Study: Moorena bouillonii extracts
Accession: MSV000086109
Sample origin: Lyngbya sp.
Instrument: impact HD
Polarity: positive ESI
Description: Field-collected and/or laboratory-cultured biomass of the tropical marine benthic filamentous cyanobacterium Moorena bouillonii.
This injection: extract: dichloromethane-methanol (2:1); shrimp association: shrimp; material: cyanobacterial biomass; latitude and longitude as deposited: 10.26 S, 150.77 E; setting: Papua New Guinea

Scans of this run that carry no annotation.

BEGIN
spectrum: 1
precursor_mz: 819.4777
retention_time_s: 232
m/z	intensità
75.0111	9
85.0333	5
99.0146	24
101.0310	11
111.0160	44
115.0482	29
123.0912	5
137.1082	5
143.0464	100
144.0501	7
147.0926	6
165.1071	4
169.0646	4
175.0759	24
193.1031	14
207.1208	9
211.1145	10
224.1464	5
225.1323	14
229.1276	15
243.1445	16
471.2895	7
END

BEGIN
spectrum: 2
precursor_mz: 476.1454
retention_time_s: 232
m/z	intensità
120.0144	3
139.0126	13
149.0715	2
288.1351	3
368.2117	9
378.2538	2
402.2916	29
403.2440	5
403.2994	5
404.1895	100
405.1930	28
406.1885	36
407.1898	4
414.2351	21
415.2379	10
416.2332	22
417.2358	4
440.1673	53
441.1703	10
442.1656	25
443.1691	4
444.1587	4
END

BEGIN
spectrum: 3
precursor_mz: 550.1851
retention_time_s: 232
m/z	intensità
195.0439	59
196.0466	7
213.0580	3
306.1480	23
307.1537	4
308.1457	6
342.1270	16
344.1257	7
446.2029	22
447.2042	3
448.1976	5
478.2289	49
479.2325	14
480.2254	14
482.1795	10
484.1755	5
514.2065	100
515.2115	26
516.2040	55
517.2062	10
518.2013	5
550.1795	4
END

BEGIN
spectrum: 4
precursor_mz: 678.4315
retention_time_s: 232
m/z	intensità
109.0728	6
206.0999	4
210.1303	4
224.1491	10
246.0968	7
246.1325	4
264.1071	4
264.1427	3
282.1562	4
283.1034	2
310.1502	8
378.1803	3
424.2252	19
425.2297	4
487.2747	5
551.3315	8
552.3357	3
614.3782	3
615.3854	2
632.3860	3
675.2826	2
678.4305	100
END

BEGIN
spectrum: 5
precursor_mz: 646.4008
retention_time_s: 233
m/z	intensità
143.0476	4
182.1334	5
206.0990	13
210.1314	43
211.1324	6
220.1131	3
224.1485	15
246.0961	12
260.1119	5
292.1382	6
355.2523	6
360.1720	8
377.2320	3
392.1962	6
406.2152	14
407.2210	3
410.2087	4
487.2718	5
497.3526	6
519.3032	5
607.1312	4
646.4049	100
END

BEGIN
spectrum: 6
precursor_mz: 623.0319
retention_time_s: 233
m/z	intensità
224.1480	11
287.9364	5
289.9314	8
290.9160	4
331.9441	14
351.9508	9
353.9470	5
373.9574	4
393.9636	23
395.9591	4
413.9712	13
415.9666	13
455.9830	20
457.9784	6
475.9893	23
477.9851	38
478.9823	4
540.0042	97
541.0063	10
558.0153	29
559.0198	4
623.0316	100
END

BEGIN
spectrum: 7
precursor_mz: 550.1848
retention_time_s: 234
m/z	intensità
195.0438	68
196.0480	4
306.1489	25
307.1542	3
308.1482	6
342.1270	17
344.1239	9
442.2490	3
446.2022	17
447.2047	3
478.2292	57
479.2324	15
480.2275	14
481.2289	3
482.1807	5
484.1760	4
514.2061	100
515.2097	26
516.2039	57
517.2084	8
518.2016	4
550.1860	3
END

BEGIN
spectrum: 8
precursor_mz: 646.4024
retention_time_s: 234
m/z	intensità
196.1510	3
206.0999	15
210.1315	29
211.1326	4
224.1474	15
246.0963	14
292.1426	5
320.1774	3
355.2535	7
360.1696	10
392.1987	7
406.2114	10
407.2164	3
436.1260	7
438.1218	3
487.2744	10
488.2772	3
497.3543	4
519.3018	5
600.3613	4
607.1286	5
646.4034	100
END

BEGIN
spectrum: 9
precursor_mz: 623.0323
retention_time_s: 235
m/z	intensità
224.1481	22
225.1520	4
269.9241	4
289.9311	5
331.9437	9
351.9517	6
393.9638	19
413.9712	11
415.9662	12
455.9835	15
457.9799	5
475.9892	18
477.9854	33
478.9827	4
540.0037	87
541.0056	8
558.0149	29
623.0316	100
END

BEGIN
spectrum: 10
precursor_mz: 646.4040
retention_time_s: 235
m/z	intensità
182.1346	4
206.0997	19
210.1316	20
211.1340	4
224.1480	18
246.0957	15
292.1404	4
320.1759	4
355.2515	3
360.1704	11
392.1969	6
406.2128	12
436.1263	7
438.1238	4
472.2727	4
487.2744	10
488.2796	3
497.3562	4
600.3618	4
607.1309	4
609.1265	4
646.4034	100
END

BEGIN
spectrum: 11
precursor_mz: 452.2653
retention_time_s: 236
m/z	intensità
88.0443	4
102.0625	4
120.0753	19
348.2808	15
349.2832	4
362.2971	6
384.2590	100
385.2619	25
386.2571	30
387.2596	4
398.2753	35
399.2779	9
400.2732	9
416.2865	10
417.2913	3
418.2839	4
420.2377	11
421.2392	3
422.2344	8
434.2529	5
436.2506	4
452.2633	5
END

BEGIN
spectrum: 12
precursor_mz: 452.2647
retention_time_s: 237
m/z	intensità
88.0450	4
102.0627	4
120.0752	18
348.2811	13
349.2838	3
362.2963	4
384.2592	100
385.2626	24
386.2572	30
387.2611	4
398.2758	33
399.2779	9
400.2737	10
416.2867	10
417.2874	2
418.2839	3
420.2368	11
421.2409	3
422.2349	8
434.2538	5
436.2494	3
452.2638	5
END

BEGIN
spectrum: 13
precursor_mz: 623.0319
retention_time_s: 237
m/z	intensità
224.1480	30
225.1511	5
289.9298	4
331.9457	10
351.9519	6
393.9632	19
413.9711	12
415.9660	10
455.9832	15
457.9789	5
475.9895	18
477.9857	33
540.0040	84
541.0065	9
558.0149	29
623.0319	100
END

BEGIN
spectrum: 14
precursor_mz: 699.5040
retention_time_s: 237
m/z	intensità
224.1486	1
400.2761	2
699.5031	100
END

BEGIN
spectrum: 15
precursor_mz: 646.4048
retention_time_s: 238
m/z	intensità
206.1003	22
207.1028	3
210.1310	10
224.1478	28
225.1522	5
246.0951	17
247.0989	3
247.1398	3
292.1392	3
320.1758	5
360.1706	13
361.1754	3
392.1972	4
406.2132	10
436.1260	4
487.2745	11
488.2778	4
497.3582	3
505.2843	3
600.3627	5
607.1302	3
646.4044	100
END

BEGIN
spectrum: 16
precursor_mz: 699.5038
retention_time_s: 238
m/z	intensità
400.2762	2
401.2811	1
699.5035	100
END

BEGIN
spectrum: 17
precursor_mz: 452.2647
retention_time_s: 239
m/z	intensità
88.0444	5
102.0618	4
120.0752	18
348.2806	12
349.2865	2
362.2982	4
384.2595	100
385.2629	25
386.2568	30
387.2607	4
398.2758	34
399.2786	10
400.2739	9
416.2866	8
417.2887	2
418.2860	2
420.2369	12
421.2405	3
422.2346	9
434.2533	5
436.2509	3
452.2637	6
END

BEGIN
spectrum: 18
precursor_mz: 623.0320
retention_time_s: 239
m/z	intensità
224.1483	25
225.1522	4
239.0742	4
287.9358	4
289.9310	6
331.9444	11
351.9511	7
353.9472	4
393.9634	18
413.9706	11
415.9667	11
455.9835	17
457.9809	5
475.9893	19
477.9855	33
540.0046	83
541.0081	9
558.0151	28
621.3717	14
623.0317	100
END

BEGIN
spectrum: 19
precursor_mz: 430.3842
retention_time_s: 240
m/z	intensità
301.1305	2
311.2836	100
312.2870	25
313.2916	3
317.1255	3
430.3841	8
END

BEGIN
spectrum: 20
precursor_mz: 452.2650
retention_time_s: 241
m/z	intensità
88.0442	5
102.0623	4
120.0752	19
348.2805	11
349.2828	2
362.2978	3
384.2591	100
385.2625	24
386.2577	26
387.2587	5
398.2752	33
399.2795	9
400.2729	11
416.2856	8
417.2919	3
418.2830	3
420.2366	11
421.2408	3
422.2345	9
434.2511	4
436.2492	3
452.2649	5
END

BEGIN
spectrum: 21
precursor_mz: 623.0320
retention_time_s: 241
m/z	intensità
224.1479	20
239.0739	9
289.9310	5
331.9448	10
351.9516	6
352.1641	4
373.9565	4
393.9641	19
413.9698	12
415.9666	12
455.9830	16
457.9795	5
475.9896	16
477.9857	34
540.0038	89
541.0065	9
558.0155	28
621.3720	27
623.0311	100
END

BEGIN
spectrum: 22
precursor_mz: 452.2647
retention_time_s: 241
m/z	intensità
88.0443	5
102.0623	5
120.0754	17
348.2809	9
349.2854	2
362.2979	3
384.2592	100
385.2620	26
386.2565	29
387.2599	5
398.2754	33
399.2780	9
400.2735	10
416.2860	7
418.2843	2
420.2372	12
421.2410	3
422.2340	7
434.2516	4
436.2487	3
452.2639	4
END

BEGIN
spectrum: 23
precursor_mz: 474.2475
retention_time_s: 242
m/z	intensità
119.0592	2
402.2918	43
403.2958	11
438.2692	100
439.2714	25
440.2671	32
441.2708	5
471.3103	2
END

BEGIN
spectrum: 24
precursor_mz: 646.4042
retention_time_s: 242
m/z	intensità
100.0835	3
196.1509	4
206.0993	18
210.1318	10
224.1482	32
225.1522	5
246.0957	13
246.1341	4
250.1280	3
263.1221	3
292.1392	4
360.1712	11
392.1994	3
400.2777	3
406.2162	12
407.2157	4
472.2746	6
487.2767	9
488.2831	3
497.3549	4
600.3577	4
646.4033	100
END

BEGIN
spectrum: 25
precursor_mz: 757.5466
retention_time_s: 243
m/z	intensità
224.1488	1
400.2758	1
619.3568	1
757.5459	100
END

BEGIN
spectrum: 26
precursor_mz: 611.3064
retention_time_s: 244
m/z	intensità
100.0828	2
196.1509	5
224.1480	8
225.0569	9
352.1635	8
355.2508	4
465.2524	3
465.3278	17
466.3308	4
505.3217	11
506.3254	3
575.3289	100
576.3320	31
577.3364	6
611.3069	3
END

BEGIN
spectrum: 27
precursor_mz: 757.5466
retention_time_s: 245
m/z	intensità
224.1477	1
757.5462	100
END

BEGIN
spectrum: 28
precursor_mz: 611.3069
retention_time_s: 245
m/z	intensità
100.0827	3
196.1515	5
224.1473	9
225.0568	9
352.1650	8
355.2514	6
465.2538	3
465.3288	17
466.3325	5
505.3216	11
506.3255	3
575.3293	100
576.3322	30
577.3355	6
611.3079	3
END

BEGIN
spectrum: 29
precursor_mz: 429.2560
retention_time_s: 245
m/z	intensità
188.9969	2
301.1288	4
311.2836	100
312.2865	20
317.1257	4
427.2994	3
429.2549	16
END

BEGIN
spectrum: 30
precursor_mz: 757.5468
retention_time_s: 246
m/z	intensità
757.5463	100
END

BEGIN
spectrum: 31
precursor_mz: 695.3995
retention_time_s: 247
m/z	intensità
224.1478	1
265.1279	1
279.1452	5
280.1463	1
439.2255	14
440.2285	3
441.2299	1
521.3068	2
522.3088	1
695.3989	100
END

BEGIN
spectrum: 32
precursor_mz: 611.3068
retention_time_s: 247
m/z	intensità
100.0830	3
196.1504	5
224.1485	11
225.0575	9
352.1653	9
355.2507	5
465.2536	3
465.3286	14
466.3316	6
505.3222	12
506.3259	3
575.3296	100
576.3323	32
577.3354	6
611.3040	3
END

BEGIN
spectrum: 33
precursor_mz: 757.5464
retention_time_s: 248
m/z	intensità
757.5463	100
END

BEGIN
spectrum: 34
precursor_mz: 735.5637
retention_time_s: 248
m/z	intensità
109.0731	100
141.0668	96
141.1035	72
142.0697	12
142.1076	9
143.0618	11
149.0727	9
161.0739	8
167.0852	58
187.0919	11
193.1031	54
193.1399	8
194.1062	11
219.1208	29
225.1335	11
245.1382	11
251.1861	10
271.1554	10
277.2041	13
303.2206	9
447.3202	8
479.3463	9
END

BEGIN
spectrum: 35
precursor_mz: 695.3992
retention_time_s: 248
m/z	intensità
210.1319	1
224.1484	3
265.1255	1
279.1443	5
311.2872	1
439.2249	14
440.2275	3
441.2335	1
521.3093	2
522.3094	1
651.4125	1
693.4250	1
695.3990	100
END

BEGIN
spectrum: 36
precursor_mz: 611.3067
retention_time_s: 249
m/z	intensità
100.0824	3
196.1504	5
224.1479	15
225.0573	11
225.1507	2
352.1649	10
355.2510	7
465.2527	4
465.3290	18
466.3300	5
505.3218	11
506.3265	4
575.3290	100
576.3328	34
577.3360	8
END

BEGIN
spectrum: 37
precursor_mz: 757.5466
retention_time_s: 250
m/z	intensità
757.5464	100
END

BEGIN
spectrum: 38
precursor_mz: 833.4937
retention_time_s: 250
m/z	intensità
75.0106	8
85.0333	6
99.0146	17
101.0301	7
111.0161	40
115.0479	26
137.1075	13
141.0671	4
143.0462	100
144.0494	9
161.0593	4
165.1062	5
169.0648	5
175.0755	29
207.1202	17
225.1321	21
226.1348	4
243.1440	33
244.1477	5
261.1550	4
467.2961	5
485.3062	8
END

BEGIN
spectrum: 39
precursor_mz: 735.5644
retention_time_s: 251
m/z	intensità
109.0370	11
109.0733	93
110.0758	11
127.0489	9
131.0600	10
141.0669	100
141.1032	70
143.0621	15
167.0851	61
169.0799	9
187.0927	12
193.1032	63
194.1074	9
199.1132	9
219.1205	41
220.1246	10
225.1323	9
245.1375	17
271.1539	11
277.2015	12
447.3208	9
479.3499	16
END

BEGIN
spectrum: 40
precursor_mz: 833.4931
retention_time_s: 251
m/z	intensità
75.0113	7
85.0334	6
99.0146	17
101.0303	8
111.0162	39
115.0479	26
137.1078	12
141.0671	4
143.0463	100
144.0498	8
165.1061	6
169.0647	4
175.0758	27
176.0791	3
207.1200	15
225.1319	23
226.1358	3
243.1438	32
244.1475	5
261.1555	3
467.2962	4
485.3062	7
END

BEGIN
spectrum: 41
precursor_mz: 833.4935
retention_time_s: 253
m/z	intensità
75.0109	8
85.0332	7
99.0146	18
101.0307	6
111.0163	41
112.0201	3
115.0481	26
137.1080	12
141.0667	5
143.0464	100
144.0500	9
165.1059	6
169.0642	3
175.0760	27
207.1201	16
225.1320	23
226.1358	4
243.1439	30
244.1474	5
261.1561	3
467.2960	4
485.3072	8
END

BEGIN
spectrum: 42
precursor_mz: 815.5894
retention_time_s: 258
m/z	intensità
815.5885	100
END

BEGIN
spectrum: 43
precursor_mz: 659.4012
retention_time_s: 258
m/z	intensità
85.0333	16
99.0148	26
101.0291	10
109.0729	11
111.0165	38
115.0480	44
137.1083	23
141.0681	16
143.0464	100
147.0933	12
175.0760	26
206.0990	22
207.1190	38
224.1481	16
225.1324	30
243.1449	26
246.0940	26
360.1713	14
406.2167	18
487.2746	17
533.3204	12
614.3757	11
END

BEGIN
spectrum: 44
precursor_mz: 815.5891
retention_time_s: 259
m/z	intensità
815.5889	100
END

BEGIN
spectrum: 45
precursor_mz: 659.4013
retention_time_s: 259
m/z	intensità
75.0103	13
85.0337	16
99.0151	19
101.0301	12
111.0159	42
115.0481	38
137.1077	27
141.0666	12
143.0459	100
147.0935	19
161.1119	15
165.1053	22
175.0761	14
206.0996	19
207.1189	40
210.1304	10
224.1468	20
225.1321	34
243.1426	27
246.0952	22
406.2137	18
487.2768	20
END

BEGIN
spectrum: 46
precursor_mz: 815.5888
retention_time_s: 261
m/z	intensità
427.2407	1
815.5887	100
END

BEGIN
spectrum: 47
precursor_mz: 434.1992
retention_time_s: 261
m/z	intensità
152.0298	3
153.0377	12
166.0469	5
338.1608	3
344.2317	20
345.2342	5
380.2099	100
381.2130	25
382.2075	31
383.2102	4
398.2204	29
399.2241	7
400.2185	10
416.1892	3
434.1989	5
END

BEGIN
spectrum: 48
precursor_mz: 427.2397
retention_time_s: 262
m/z	intensità
93.0381	3
109.0726	5
121.0742	3
135.0933	3
145.0771	4
149.0000	4
149.0731	3
167.0826	30
170.9841	5
188.9965	19
191.1584	3
255.0972	3
269.1163	4
301.1281	21
302.1324	5
311.2839	5
315.1094	34
316.1115	7
317.1244	7
381.3104	3
425.2776	3
427.2394	100
END

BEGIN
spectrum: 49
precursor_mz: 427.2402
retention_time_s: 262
m/z	intensità
107.0591	5
109.0725	7
121.0747	5
145.0768	5
149.0014	11
167.0831	33
169.0972	6
170.9837	10
188.9969	23
233.1763	6
255.0976	12
256.1050	13
269.1165	9
301.1295	31
302.1352	5
311.2818	10
315.1095	44
316.1126	6
317.1257	19
340.2701	5
381.3099	9
427.2396	100
END

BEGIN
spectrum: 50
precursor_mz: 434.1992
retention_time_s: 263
m/z	intensità
152.0296	2
153.0377	10
166.0472	4
338.1610	3
344.2313	18
345.2339	5
380.2101	100
381.2130	23
382.2073	30
383.2097	4
398.2204	30
399.2238	6
400.2187	10
416.1878	3
434.2001	4
END

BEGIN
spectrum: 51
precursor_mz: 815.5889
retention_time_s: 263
m/z	intensità
149.0719	1
210.1303	3
224.1458	8
225.1082	1
225.1544	1
251.1072	1
321.2253	1
354.1704	1
391.2799	1
399.2017	1
400.2058	2
403.1499	1
416.3876	1
419.2809	2
427.2436	3
429.2509	6
430.2612	1
440.2818	1
812.4953	2
813.4157	1
813.4807	2
815.5893	100
END

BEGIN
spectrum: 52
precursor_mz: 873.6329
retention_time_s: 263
m/z	intensità
210.1289	1
224.1473	3
321.2313	1
429.2560	1
871.4753	2
873.6318	100
END

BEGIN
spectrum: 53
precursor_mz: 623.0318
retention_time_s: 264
m/z	intensità
225.0575	6
269.9240	5
289.9312	7
290.9148	6
331.9444	12
338.1478	7
351.9515	9
393.9638	25
413.9703	15
415.9668	13
455.9828	20
457.9784	6
475.9901	23
477.9851	38
479.3441	6
519.3370	4
540.0037	98
541.0065	12
558.0151	32
589.3448	49
590.3484	10
623.0313	100
END

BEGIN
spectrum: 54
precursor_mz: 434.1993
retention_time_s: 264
m/z	intensità
152.0301	3
153.0381	12
166.0471	3
338.1619	2
344.2310	18
345.2346	4
380.2099	100
381.2133	27
382.2072	32
383.2113	5
398.2209	29
399.2237	8
400.2187	9
416.1869	3
434.1983	5
END

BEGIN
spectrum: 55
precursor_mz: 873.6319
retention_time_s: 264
m/z	intensità
224.1475	2
871.4734	2
873.6314	100
END

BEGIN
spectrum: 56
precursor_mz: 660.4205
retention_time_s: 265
m/z	intensità
206.1002	6
210.1317	7
220.1171	7
224.1493	6
246.0966	4
250.0917	2
250.1273	2
260.1108	8
263.1239	3
306.1571	7
360.1704	2
363.1794	3
374.1870	6
406.2136	5
420.2287	15
421.2350	3
425.2734	2
472.2727	2
487.2760	10
533.3170	4
614.3725	3
660.4201	100
END

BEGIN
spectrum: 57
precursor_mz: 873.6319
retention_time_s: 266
m/z	intensità
224.1486	1
429.2548	1
871.4697	2
873.6317	100
END

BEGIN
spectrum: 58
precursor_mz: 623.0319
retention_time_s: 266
m/z	intensità
225.0571	4
289.9317	5
331.9435	11
351.9493	7
353.9461	4
393.9640	19
413.9706	12
415.9669	13
455.9828	16
457.9788	6
475.9900	18
477.9843	30
479.3430	6
519.3364	5
540.0038	85
541.0056	10
558.0145	28
589.3447	48
590.3474	10
623.0315	100
END

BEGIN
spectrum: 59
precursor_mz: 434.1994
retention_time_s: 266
m/z	intensità
100.0837	6
150.0078	3
152.0307	5
153.0374	13
154.0427	2
166.0465	4
302.1864	2
338.1597	3
344.2343	15
345.2354	4
372.2635	3
380.2098	100
381.2134	29
382.2074	33
383.2076	5
398.2208	31
399.2240	9
400.2188	10
416.1885	3
418.1880	3
434.1997	4
END

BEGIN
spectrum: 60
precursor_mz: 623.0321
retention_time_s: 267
m/z	intensità
225.0567	5
289.9327	5
290.9160	5
331.9443	11
338.1484	5
351.9508	7
353.9474	5
393.9633	20
395.9597	5
413.9704	12
415.9669	13
455.9828	18
457.9788	6
475.9895	20
477.9859	35
479.3436	6
540.0038	88
541.0063	10
558.0144	29
589.3451	46
590.3480	9
623.0316	100
END

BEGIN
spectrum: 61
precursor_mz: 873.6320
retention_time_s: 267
m/z	intensità
210.1306	1
224.1472	2
429.2569	1
871.4699	2
873.6327	100
END

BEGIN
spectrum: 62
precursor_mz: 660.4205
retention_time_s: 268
m/z	intensità
210.1308	9
220.1162	10
224.1470	17
232.1194	2
246.0969	2
250.0888	3
260.1134	14
263.1216	3
265.0921	2
306.1556	10
335.1866	5
374.1853	8
406.2161	5
420.2289	15
421.2275	4
472.2725	6
487.2724	4
488.2824	2
533.3196	3
614.3749	2
657.4132	2
660.4191	100
END

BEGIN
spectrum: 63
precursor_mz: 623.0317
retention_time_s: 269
m/z	intensità
269.9248	5
287.9361	4
289.9324	8
331.9444	11
351.9517	9
353.9467	5
373.9559	4
393.9642	20
413.9706	14
415.9667	12
455.9820	20
457.9796	7
475.9899	20
477.9853	36
478.9865	4
479.3429	5
540.0041	90
541.0072	9
558.0145	29
589.3455	30
590.3490	6
623.0317	100
END
